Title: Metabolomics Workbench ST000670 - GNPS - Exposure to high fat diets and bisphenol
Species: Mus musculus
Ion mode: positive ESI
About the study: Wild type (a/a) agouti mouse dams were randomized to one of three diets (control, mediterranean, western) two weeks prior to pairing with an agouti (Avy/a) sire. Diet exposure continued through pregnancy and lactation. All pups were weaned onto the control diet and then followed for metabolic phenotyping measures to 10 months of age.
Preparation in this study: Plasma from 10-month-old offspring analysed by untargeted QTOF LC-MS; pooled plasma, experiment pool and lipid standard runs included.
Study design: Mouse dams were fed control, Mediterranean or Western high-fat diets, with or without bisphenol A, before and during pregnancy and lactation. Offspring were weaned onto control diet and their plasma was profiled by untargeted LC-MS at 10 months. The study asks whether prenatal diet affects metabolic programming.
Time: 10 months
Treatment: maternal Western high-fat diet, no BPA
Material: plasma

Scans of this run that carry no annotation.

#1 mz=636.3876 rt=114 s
636.394:100 619.445:4 619.189:1 618.190:1 184.073:26 125.000:1

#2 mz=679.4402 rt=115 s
679.442:100 658.511:83 658.381:5 641.481:3 619.186:8 617.183:2 599.297:3 475.302:3 459.280:20 415.254:2 177.112:3 133.086:2

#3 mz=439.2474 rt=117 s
439.246:27 422.357:4 379.249:11 379.216:13 355.214:6 337.204:100 325.212:15 319.194:26 305.175:2 263.128:3 207.101:4 159.117:2 135.081:8 133.065:4

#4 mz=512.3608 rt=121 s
512.363:100 494.353:7 493.350:3 329.296:1 328.294:1 186.077:4 185.076:8 184.073:21 125.000:2 105.111:1 104.107:3

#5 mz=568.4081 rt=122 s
568.409:7 532.339:45 510.356:100 492.345:6 473.265:37 327.290:5 184.073:14

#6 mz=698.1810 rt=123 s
698.182:39 656.172:90 646.409:100 646.337:7 638.167:3 626.166:4 612.187:5 594.173:10 586.324:2 580.369:5 579.154:2 568.412:3 532.334:4 521.144:10 510.359:14 498.150:2 184.073:21

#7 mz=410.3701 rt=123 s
410.373:48 393.260:17 387.221:25 375.256:75 252.169:14 149.022:16 101.058:4 59.062:100

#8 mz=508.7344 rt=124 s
487.361:100 483.406:9 483.370:3 466.383:3 184.072:5 124.999:2 104.107:11

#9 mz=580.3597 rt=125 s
580.361:100 575.413:45 536.373:9 531.390:2 522.355:15 184.073:41 125.001:2

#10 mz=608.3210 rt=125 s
608.324:100 580.497:2 580.360:78 575.412:13 548.302:7 522.352:10 492.275:5 489.236:3 463.219:5 451.216:2 216.977:2 184.073:29 104.107:3

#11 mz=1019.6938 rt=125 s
1019.705:100 616.182:1 613.454:1 608.387:3 608.325:21 580.365:5 575.401:1 548.304:3 544.335:1 532.338:3 531.385:1 531.361:1 530.364:1 524.376:1 510.356:19 492.340:1 492.279:3 489.228:1 463.219:1 451.220:1 433.205:1 184.073:2

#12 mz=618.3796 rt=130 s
618.379:100 616.407:1 559.166:3 531.273:4 530.360:13 530.147:1 500.156:1 489.212:1 471.285:8 433.157:1 411.180:1 397.200:1 377.089:1 341.307:1 321.029:1 263.124:1 119.086:1 88.113:26 88.076:1

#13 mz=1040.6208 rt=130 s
1040.627:15 760.578:99 760.474:4 743.558:3 553.257:20 547.333:15 510.356:100 509.381:6 508.377:5 492.344:3 184.073:3

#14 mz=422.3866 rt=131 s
422.384:87 394.394:7 394.356:60 380.250:4 379.225:6 377.326:83 375.263:9 334.257:6 333.241:4 239.144:5 195.123:100 184.075:3 177.112:3 133.087:4 127.125:4

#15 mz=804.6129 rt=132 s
804.605:100 787.593:1 787.566:1 786.526:8 630.500:5 630.379:19 591.357:12 553.257:24 548.356:1 547.357:2 546.347:1 531.274:5 512.208:1 489.279:1 465.239:1 397.203:1 263.128:1 221.135:1 184.073:3 177.113:2 133.086:3 104.107:1

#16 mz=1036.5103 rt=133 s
1036.514:35 804.600:45 804.543:8 804.481:3 786.526:3 630.374:2 591.357:6 553.257:2 548.357:6 548.300:47 547.356:9 547.272:2 546.353:6 531.273:100 411.178:3 397.202:7 119.085:5

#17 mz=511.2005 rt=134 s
511.200:100 509.564:2 508.377:58 508.243:2 493.348:3 491.227:8 455.138:29 435.159:3 434.153:2 399.309:35 379.096:8 378.095:4 322.031:1 185.077:2 184.073:10

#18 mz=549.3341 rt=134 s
532.279:100 531.380:5 531.273:16 511.201:3 489.217:2 412.185:4 411.185:3 398.203:7 397.199:3 307.116:2 264.131:4 263.127:6 133.064:6 120.089:11 119.086:28

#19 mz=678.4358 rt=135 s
678.434:64 672.524:100 672.425:33 655.501:2 618.181:33 617.180:7 616.177:16 613.341:8 557.163:4 489.356:9 459.280:23 371.228:2 184.073:19 177.111:3 133.086:2

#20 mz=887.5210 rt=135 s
716.551:100 716.439:4 716.404:3 678.486:5 678.431:6 672.528:3 618.180:3 503.306:19 459.280:3 399.307:46 133.085:2

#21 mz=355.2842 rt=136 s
355.281:100 349.223:1 337.278:2 331.213:18 313.204:12 295.216:1 295.191:2 263.237:3 245.228:2 175.147:1 165.159:1 161.131:1 151.146:1 137.131:1 135.115:1 133.098:1 95.086:1 56.967:1

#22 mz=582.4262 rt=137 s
582.424:9 569.230:21 562.329:25 531.274:4 524.372:100 503.252:6 184.073:48

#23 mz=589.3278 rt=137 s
589.327:96 582.427:8 569.230:10 562.323:13 531.283:4 524.368:100 506.361:6 184.073:43 59.062:24

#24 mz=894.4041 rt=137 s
894.400:100 656.169:86 650.439:66 650.132:3 638.158:6 626.160:2 612.180:2 594.169:6 589.426:10 589.325:7 524.372:4 521.140:3 184.073:15

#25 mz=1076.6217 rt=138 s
1076.622:7 1069.719:100 1047.736:12 546.354:47 487.280:7

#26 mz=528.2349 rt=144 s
524.371:20 510.375:4 506.360:26 447.287:5 341.306:14 258.111:2 187.080:3 186.077:5 185.076:4 184.073:100 166.062:3 125.000:16 104.107:3

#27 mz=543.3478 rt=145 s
543.345:90 540.447:100 523.419:9 513.810:6 507.364:5 506.361:44 506.294:11 503.245:5 477.229:11 465.229:3 447.287:4 447.215:3 341.305:11 334.959:4 329.208:3 327.202:39 240.100:5 184.073:4 177.111:3 133.086:4 104.107:27 86.097:3

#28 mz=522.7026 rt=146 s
506.378:4 506.354:6 505.422:3 504.342:22 339.283:7 258.105:2 186.077:2 184.072:100 125.000:5 104.107:12 86.098:3

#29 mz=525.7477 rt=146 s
523.699:7 507.364:77 448.290:4 342.309:10 341.305:3 258.110:4 185.076:41 184.073:100 125.000:10 105.111:9 104.108:22 86.098:5 60.083:2

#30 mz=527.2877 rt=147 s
525.686:3 525.375:24 509.370:26 507.363:21 448.286:4 342.308:9 341.305:3 187.080:5 186.077:23 185.076:42 184.073:100 124.999:11 105.110:4 104.107:9

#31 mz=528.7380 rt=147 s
526.705:7 526.374:33 525.709:6 524.361:4 510.371:55 509.372:65 508.373:10 507.365:5 471.299:5 345.321:5 344.313:10 343.314:9 188.083:6 187.080:25 186.078:100 185.076:76 184.073:99 127.004:8 125.000:5 105.111:6 104.107:14 86.097:4

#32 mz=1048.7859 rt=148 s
1045.375:12 628.476:9 627.471:7 539.391:3 538.387:3 525.375:86 524.371:100 507.364:8 506.361:9 184.074:12

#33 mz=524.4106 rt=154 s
522.698:5 506.363:54 501.375:3 447.288:3 341.306:7 258.111:3 184.074:100 125.000:7 104.108:22 86.098:4

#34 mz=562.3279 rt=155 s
562.325:49 550.386:100 532.377:19 503.253:9 367.322:2 184.073:40

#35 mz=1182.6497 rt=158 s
1182.653:44 650.426:17 547.360:2 546.354:100 487.280:5 184.073:3

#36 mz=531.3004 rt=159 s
411.180:7 397.200:9 307.118:6 263.129:12 243.103:3 237.163:2 235.148:3 217.123:2 199.116:2 135.080:3 133.065:17 119.086:100 117.069:3 115.055:2

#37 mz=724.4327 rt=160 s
695.358:77 682.363:5 637.306:10 581.241:4 88.113:100 88.077:3

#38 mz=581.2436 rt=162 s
581.243:100 548.368:3 548.299:3 531.275:87 525.210:3 525.179:17 508.335:4 489.275:2 469.119:2 411.176:3 397.201:11 393.085:6 337.022:7 307.115:2 263.128:12 239.046:2 133.063:3 119.085:4

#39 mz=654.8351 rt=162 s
639.317:2 638.309:100 637.305:87 582.246:37 581.242:69 526.185:9 525.181:20 469.119:4 393.087:7 337.024:7

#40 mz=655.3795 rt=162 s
639.959:2 639.322:2 638.308:100 637.307:9 582.246:52 581.243:15 526.184:13 525.181:6 394.090:2 393.087:3 337.024:3

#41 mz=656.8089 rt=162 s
654.330:4 640.316:33 639.313:99 638.310:52 637.307:30 584.253:10 583.250:35 582.248:100 581.243:28 527.185:8 526.185:36 525.182:15 470.123:7 469.120:4 394.091:9 393.087:8 338.028:6 337.024:12

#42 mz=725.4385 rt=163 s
664.418:100 664.215:6 659.288:14 640.314:7 639.312:20 638.302:5 637.303:17 584.261:3 584.241:4 583.248:13 582.247:6 581.241:7 528.194:2 527.176:3 526.181:4 184.073:30 89.116:11 88.112:74

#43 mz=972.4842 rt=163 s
972.484:10 655.336:5 654.333:26 638.311:17 637.305:100 581.243:13

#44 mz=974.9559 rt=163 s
974.961:7 972.986:8 972.483:9 660.292:6 659.287:37 655.335:3 654.331:12 640.313:2 639.311:5 638.309:24 637.306:100 582.246:4 581.242:22 525.179:3

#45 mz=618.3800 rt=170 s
618.372:49 559.170:10 553.256:100 531.275:12 419.185:4 119.085:3 88.113:15

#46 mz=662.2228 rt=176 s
662.221:43 617.181:8 552.250:3 538.385:100 520.376:10 344.308:2 184.072:19

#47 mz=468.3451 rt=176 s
468.344:100 451.380:3 450.330:9 425.306:27 407.295:1 327.327:1 283.175:7 142.029:1 133.085:3 101.057:1 77.073:1 75.051:1 62.061:3

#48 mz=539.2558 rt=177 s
539.256:80 537.677:3 521.382:37 483.190:10 468.345:28 462.305:3 425.304:4 356.325:6 253.124:5 231.079:5 185.077:26 184.073:100 175.015:8 159.080:39 125.001:6 104.108:10

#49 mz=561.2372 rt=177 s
561.238:64 539.392:100 539.257:17 538.389:3 521.376:7 502.300:11 483.186:4 185.077:2 184.073:14 159.082:2

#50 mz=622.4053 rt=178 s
622.409:65 616.178:100 557.164:25 498.154:3 184.073:26

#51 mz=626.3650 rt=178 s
626.362:60 622.407:100 622.338:9 616.175:31 557.166:8 539.253:4 506.295:3 184.073:23 88.113:14

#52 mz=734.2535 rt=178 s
734.249:5 676.241:4 674.230:17 656.169:5 626.362:12 622.406:6 616.176:100 557.162:3

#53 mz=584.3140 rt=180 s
584.313:54 556.445:5 556.264:6 556.180:5 539.256:100 539.148:2 483.193:11 373.098:15 371.223:3 371.097:4 357.069:11 356.072:3 301.062:4 299.061:2 285.016:2 253.119:4 231.077:4 225.054:4 223.061:2 175.015:5 159.080:22 131.085:2

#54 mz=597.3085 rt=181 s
597.308:100 584.469:5 584.426:5 584.393:3 584.316:43 584.205:13 562.493:6 555.289:2 539.257:49 537.318:2 537.279:6 535.298:2 535.226:2 526.462:2 517.370:2 483.193:8 455.135:11 373.098:3 253.120:3 219.173:2 159.080:3 59.063:15

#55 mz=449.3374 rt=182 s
449.334:32 413.347:5 413.326:3 413.319:14 413.264:100 391.288:30 301.154:13 184.070:4 59.062:17

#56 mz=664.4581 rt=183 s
664.454:100 654.333:18 654.138:2 637.304:95 635.274:2 581.244:51 525.181:15 496.345:3 393.082:3 337.021:4 184.072:35

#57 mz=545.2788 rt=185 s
545.278:5 531.274:100 435.168:12 411.178:5 397.201:10 383.338:2 307.117:4 263.127:12 261.110:2 243.101:3 229.004:4 183.040:4 133.064:5 119.086:9

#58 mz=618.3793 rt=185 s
618.382:27 589.456:3 589.327:100 576.363:7 576.327:17 576.302:2 559.169:10 554.263:9 554.160:2 553.257:15 531.271:70 411.187:3 397.201:10 395.182:2 307.117:2 263.128:7 237.161:3 161.133:4 119.087:5 88.113:30 88.076:3

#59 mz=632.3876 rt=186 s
632.379:14 624.446:46 618.374:3 618.178:8 607.423:12 589.320:2 531.274:2 431.389:100 429.374:4 165.091:37

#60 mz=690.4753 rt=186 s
690.470:100 678.231:2 633.184:2 632.423:6 632.378:31 632.212:4 632.168:7 630.251:2 624.443:33 618.360:2 618.181:3 615.178:2 607.434:3 607.412:9 589.331:7 542.150:4 498.145:4 435.165:3 431.387:60 414.192:2 184.072:29 165.091:6
